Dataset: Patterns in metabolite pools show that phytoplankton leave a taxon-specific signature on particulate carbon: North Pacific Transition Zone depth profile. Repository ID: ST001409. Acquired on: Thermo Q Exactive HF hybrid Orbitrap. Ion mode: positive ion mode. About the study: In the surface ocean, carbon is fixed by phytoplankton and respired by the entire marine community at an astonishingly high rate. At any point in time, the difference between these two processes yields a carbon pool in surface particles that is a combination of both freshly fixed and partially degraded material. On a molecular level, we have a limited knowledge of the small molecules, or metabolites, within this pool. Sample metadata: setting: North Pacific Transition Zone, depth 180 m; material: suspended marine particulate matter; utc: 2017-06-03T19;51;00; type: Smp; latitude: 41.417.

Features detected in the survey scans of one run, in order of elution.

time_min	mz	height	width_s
12.70	158.981	2.9e4	36
12.70	345.974	2.7e4	10
12.70	192.138	2.6e4	14
12.71	231.875	4.2e4	35
12.71	247.129	3.3e4	8
12.71	206.055	2.9e4	20
12.71	309.998	2.9e4	34
12.73	105.045	2.6e4	21
12.73	365.959	2.5e4	29
12.74	146.129	8.5e4	23
12.76	151.112	2.5e4	25
12.76	113.060	2.5e4	44
12.77	88.040	2.9e4	11
12.79	178.009	1.3e5	8
12.79	389.096	5.0e4	8
12.79	257.949	3.0e4	6
12.79	254.045	2.8e4	6
12.81	199.991	5.1e4	9
12.81	189.113	4.7e4	181
12.82	121.975	5.1e4	53
12.82	339.621	3.2e4	43
12.84	181.097	2.8e4	107
12.85	587.750	4.4e4	15
12.85	218.037	2.6e4	8
12.87	177.010	3.1e4	70
12.87	192.138	2.5e4	35
12.88	82.946	1.2e5	84
12.88	84.045	4.6e4	42
12.88	85.051	4.5e4	208
12.88	233.872	4.0e4	36
12.90	349.994	9.2e4	70
12.90	351.991	6.5e4	45
12.90	182.060	2.7e4	25
12.90	275.143	2.7e4	93
12.90	337.983	2.6e4	48
12.90	193.942	2.5e4	26
12.90	228.232	2.4e4	33
12.91	176.067	4.9e4	7
12.91	238.854	3.3e4	30
12.94	192.889	2.7e4	29
12.96	234.969	3.1e4	28
13.01	213.094	7.7e4	8
13.01	587.249	5.1e4	36
13.01	356.006	3.2e4	31
13.02	126.895	4.4e4	66
13.02	407.953	3.5e4	38
13.02	102.034	2.7e4	37
13.04	104.107	1.5e5	21
13.04	231.124	2.4e4	48
13.07	203.956	8.2e4	34
13.07	164.930	3.1e4	36
13.07	166.975	2.5e4	14
13.07	136.950	2.5e4	35
13.09	294.033	1.0e5	94
13.09	218.037	3.3e4	9
13.09	557.237	2.6e4	55
13.10	220.888	4.7e4	35
13.10	155.950	4.7e4	38
13.10	409.950	3.4e4	45
13.10	163.087	2.6e4	30
13.10	213.908	2.6e4	21
13.12	202.922	8.7e4	33
13.12	124.897	5.1e4	64
13.12	162.929	5.0e4	37
13.12	313.044	3.7e4	88
13.12	562.193	3.5e4	98
13.12	96.922	3.4e4	81
13.12	212.986	2.8e4	74
13.12	198.862	2.6e4	33
13.13	268.893	3.0e4	30
13.13	175.087	2.8e4	72
13.15	290.034	4.9e4	36
13.15	277.199	4.8e4	131
13.15	304.937	3.0e4	30
13.16	213.094	7.7e4	9
13.18	540.211	9.7e4	98
13.18	444.271	7.9e4	95
13.18	142.948	3.7e4	110
13.18	181.122	2.5e4	36
13.23	224.014	3.7e4	8
13.23	274.151	3.6e4	54
13.23	394.076	3.4e4	8
13.24	259.991	5.4e4	9
13.24	281.973	3.8e4	10
13.24	430.053	3.6e4	7
13.24	355.021	3.4e4	6
13.24	372.094	2.7e4	8
13.26	378.111	9.1e4	10
13.26	311.057	9.0e4	7
13.26	346.066	7.0e4	6
13.26	265.041	6.1e4	9
13.26	202.033	6.0e4	8
13.26	246.964	5.7e4	11
13.26	333.039	5.6e4	7
13.26	264.007	4.1e4	13
13.26	390.030	3.7e4	6
13.26	263.085	3.4e4	8
13.26	362.998	2.9e4	6
13.26	368.048	2.8e4	6
13.26	124.112	2.5e4	99
13.26	436.069	2.4e4	8
13.26	234.134	2.4e4	16
13.27	224.982	4.8e4	10
13.27	324.085	3.8e4	5
13.27	305.039	3.4e4	4
13.27	301.018	2.8e4	7
13.27	204.979	2.4e4	7
13.29	285.030	5.8e4	107
13.29	458.052	2.7e4	8
13.29	280.017	2.5e4	6
13.30	400.093	2.8e4	8
13.30	288.290	2.4e4	23
13.32	93.045	2.4e4	32
13.37	216.940	2.7e4	26
13.38	407.953	2.5e4	6
13.40	107.050	2.5e4	15
13.41	156.102	2.4e4	58
13.43	445.274	2.5e4	42
13.44	116.119	1.5e5	34
13.44	258.021	3.0e4	6
13.44	450.065	2.8e4	9
13.44	315.013	2.7e4	6
13.44	236.039	2.5e4	6
13.44	406.100	2.5e4	6
13.46	195.013	1.6e5	8
13.46	127.025	1.4e5	8
13.46	428.083	7.1e4	9
13.46	190.057	4.4e4	8
13.46	121.966	3.3e4	17
13.46	300.192	3.0e4	94
13.46	309.998	2.6e4	71
13.47	373.093	1.5e5	103
13.47	238.977	1.2e5	8
13.47	293.031	5.6e4	8
13.47	172.024	4.0e4	7
13.47	273.986	3.2e4	6
13.47	331.945	2.9e4	5
13.47	296.935	2.6e4	6
13.47	280.003	2.4e4	5
13.49	64.065	4.0e4	109
13.50	182.129	2.5e4	56
13.52	213.094	8.8e4	11
13.52	188.128	3.1e4	189
13.52	204.124	2.6e4	12
13.58	365.959	2.7e4	31
13.58	192.113	2.6e4	78
13.60	234.969	2.6e4	5
13.61	186.160	5.8e4	60
13.61	339.621	2.9e4	32
13.63	84.045	4.2e4	7
13.63	196.977	3.9e4	66
13.63	234.134	2.5e4	9
13.64	134.118	3.1e4	194
13.64	199.169	2.5e4	52
13.66	130.098	3.4e4	49
13.66	230.916	2.4e4	11
13.67	115.123	4.5e4	30
13.67	149.977	2.6e4	37
13.69	308.001	7.2e4	71
13.69	194.129	2.5e4	48
13.71	63.058	5.4e4	105
13.72	221.922	5.8e4	71
13.72	240.143	2.8e4	23
13.74	155.950	4.2e4	72
13.74	105.074	2.6e4	62
13.74	177.113	2.4e4	9
13.78	238.854	3.5e4	64
13.80	416.987	3.7e4	106
13.80	150.113	2.6e4	107
13.81	167.007	3.6e4	90
13.81	240.851	2.5e4	37
13.83	347.993	4.4e4	69
13.83	182.060	3.5e4	72
13.83	142.123	2.9e4	49
13.83	102.034	2.6e4	18
13.84	213.094	7.6e4	18
13.87	165.008	7.9e4	105
13.87	140.021	6.7e4	168
13.91	541.214	2.7e4	83
13.95	205.972	3.0e4	53
13.95	113.060	2.8e4	31
13.95	139.988	2.8e4	51
13.95	169.122	2.7e4	75
13.97	178.993	6.3e4	9
13.97	200.975	3.3e4	10
13.97	339.621	3.2e4	19
13.98	136.076	2.6e4	96
14.00	159.044	4.5e4	74
14.03	208.935	2.8e4	48
14.04	240.143	2.7e4	10
14.04	139.098	2.5e4	48
14.04	116.082	2.5e4	38
14.08	222.885	2.8e4	37
14.09	304.937	5.1e4	43
14.11	120.941	3.6e4	71
14.14	100.051	2.8e4	34
14.15	74.072	6.1e4	158
14.15	101.060	2.5e4	6
14.17	336.326	2.7e4	140
14.18	314.018	4.6e4	57
14.18	286.860	3.2e4	58
14.18	137.082	2.6e4	114
14.20	166.975	5.6e4	56
14.20	218.896	2.8e4	40
14.20	336.181	2.5e4	32
14.20	179.093	2.4e4	32
14.21	234.918	1.1e5	68
14.21	220.888	7.0e4	70
14.21	334.023	4.0e4	97
14.21	246.134	2.4e4	26
14.23	200.983	5.1e4	8
14.23	428.037	3.2e4	45
14.23	222.964	3.0e4	8
14.25	335.978	4.5e4	74
14.25	167.013	4.3e4	80
14.25	207.018	3.4e4	65
14.25	106.972	2.6e4	51
14.28	291.069	1.3e5	71
14.28	290.035	1.2e5	55
14.28	356.006	9.4e4	55
14.28	294.952	5.9e4	113
14.28	212.986	5.3e4	53
14.28	181.026	5.2e4	62
14.28	252.025	3.0e4	32
14.28	340.041	3.0e4	37
14.28	193.002	3.0e4	48
14.29	162.929	1.2e5	56
14.29	144.928	1.2e5	55
14.29	136.950	6.8e4	47
14.29	168.946	6.5e4	50
14.29	236.897	2.7e4	43
14.31	96.958	5.5e4	51
14.31	139.999	3.6e4	21
14.32	186.953	2.7e4	63
14.32	178.986	2.6e4	66
14.35	164.930	4.1e4	66
14.37	78.956	3.3e4	49
14.38	157.029	5.3e4	155
14.38	156.991	3.1e4	38
14.38	186.912	2.9e4	56
14.38	308.886	2.8e4	28
14.38	192.138	2.5e4	35
14.40	212.033	1.1e5	56
14.40	268.893	8.1e4	42
14.40	203.151	6.3e4	15
14.40	395.999	3.8e4	42
14.40	107.050	2.5e4	53
14.40	169.109	2.5e4	20
14.41	256.059	8.9e4	56
14.41	171.959	5.0e4	22
14.41	230.917	2.9e4	44
14.41	142.123	2.7e4	360
14.41	362.023	2.6e4	8
14.43	413.014	5.6e4	10
14.45	179.956	3.7e4	16
14.45	211.952	2.7e4	41
14.45	361.065	2.4e4	13
14.46	149.977	3.8e4	17
14.48	357.098	7.8e4	98
14.48	269.035	5.2e4	39
14.48	182.024	5.1e4	24
14.48	428.276	4.7e4	28
14.48	181.048	3.7e4	67
14.48	149.014	3.2e4	45
14.48	154.044	2.7e4	7
14.48	127.970	2.7e4	12
14.49	164.067	8.0e4	176
14.49	123.041	6.9e4	136
14.49	143.011	4.3e4	75
14.49	126.032	3.1e4	27
14.49	216.970	2.8e4	4
14.51	194.988	5.3e4	4
14.53	354.026	1.6e5	4
14.53	391.032	1.2e5	11
14.53	240.957	1.1e5	4
14.53	257.152	6.5e4	9
14.53	234.134	2.4e4	47
14.54	157.042	4.6e4	13
14.54	398.994	4.5e4	21
14.54	274.274	2.7e4	52
14.56	414.989	7.2e4	4
14.56	312.910	4.8e4	21
14.56	84.045	4.1e4	17
14.56	243.207	3.0e4	12
14.56	183.161	2.9e4	54
14.56	156.138	2.8e4	291
14.57	326.925	2.6e4	4
14.59	278.179	2.8e4	7
14.59	187.999	2.7e4	8
14.60	147.931	4.6e4	50
14.60	155.118	2.6e4	47
14.60	228.232	2.5e4	11
14.60	139.075	2.5e4	20
14.62	482.001	1.1e5	23
14.62	347.985	5.5e4	6
14.62	192.138	2.9e4	58
14.62	254.973	2.5e4	35
14.63	826.985	1.4e5	19
14.63	481.004	7.2e4	18
14.63	249.027	6.1e4	20
14.63	367.007	5.7e4	23
14.63	593.503	5.6e4	18
14.63	172.153	3.1e4	235
14.63	98.097	2.5e4	76
14.65	711.892	1.3e5	29
14.65	826.885	5.5e4	18
14.65	651.999	4.8e4	14
14.66	880.988	1.4e5	14
14.66	708.498	1.3e5	13
14.66	231.994	8.2e4	25
14.66	227.523	4.3e4	13
14.66	252.022	3.5e4	18
14.66	82.066	3.1e4	525
14.66	484.961	3.1e4	11
14.66	292.039	2.9e4	6
14.68	596.897	1.6e5	34
14.68	367.971	1.3e5	38
14.68	825.987	1.2e5	19
14.68	232.999	8.4e4	18
14.68	692.968	7.6e4	11
14.68	111.039	4.3e4	10
14.68	522.036	2.8e4	33
14.68	133.425	2.7e4	21
14.68	120.982	2.5e4	180
14.70	651.001	8.9e4	15
14.70	241.003	6.8e4	42
14.70	101.108	5.6e4	50
14.70	252.013	4.9e4	17
14.70	713.888	4.4e4	17
14.70	123.117	3.1e4	21
14.70	369.967	2.6e4	14
14.71	709.495	7.3e4	12
14.71	134.034	4.8e4	16
14.71	598.894	4.5e4	24
14.71	199.181	4.3e4	118
14.71	536.006	4.0e4	17
14.71	195.121	3.9e4	112
14.71	369.950	2.8e4	20
14.71	276.053	2.7e4	20
14.71	107.071	2.6e4	15
14.73	462.978	1.4e5	13
14.73	482.965	1.1e5	37
14.73	456.885	7.5e4	43
14.73	825.488	6.0e4	6
14.73	882.983	4.3e4	15
14.73	667.837	3.7e4	21
14.73	326.844	3.7e4	27
14.73	637.029	3.4e4	17
14.73	181.122	2.8e4	508
14.73	184.073	2.5e4	13
14.74	407.936	1.3e5	29
14.74	102.034	3.8e4	24
14.74	872.975	3.4e4	12
14.74	158.096	2.7e4	7
14.74	574.992	2.7e4	12
14.74	247.017	2.6e4	21
14.76	177.054	7.0e4	49
14.76	367.952	5.2e4	34
14.76	147.978	4.9e4	258
14.76	145.076	3.2e4	115
14.76	407.042	2.6e4	37
14.76	194.129	2.5e4	11
14.76	175.087	2.4e4	6
14.77	161.059	5.0e4	15
14.77	804.980	3.9e4	19
14.77	599.955	3.3e4	37
14.77	133.141	2.5e4	19
14.79	597.959	1.2e5	39
14.79	442.869	1.2e5	61
14.79	444.867	1.1e5	51
14.79	712.954	9.9e4	28
14.79	122.547	7.7e4	12
14.79	324.846	5.7e4	99
14.79	235.950	4.9e4	17
14.79	239.128	4.3e4	340
14.79	136.105	2.8e4	18
14.79	234.134	2.7e4	11
14.79	594.502	2.4e4	15
14.80	251.991	1.2e5	130
14.80	458.883	8.0e4	34
14.80	322.847	5.4e4	45
14.80	483.899	4.8e4	35
14.80	366.009	4.2e4	19
14.80	446.865	3.5e4	36
14.80	76.040	3.1e4	37
14.80	180.102	2.9e4	104
14.80	171.102	2.9e4	22
14.80	128.107	2.8e4	251
14.82	134.032	4.9e4	29
14.82	292.048	4.7e4	29
14.82	714.949	2.9e4	32
14.82	177.113	2.7e4	45
14.82	368.905	2.6e4	26
14.83	227.527	3.3e4	6
14.85	164.067	3.1e4	19
14.85	150.091	2.5e4	19
14.87	279.019	3.5e4	86
14.87	236.985	2.8e4	38
14.88	106.065	2.6e4	67
14.90	665.839	3.6e4	33
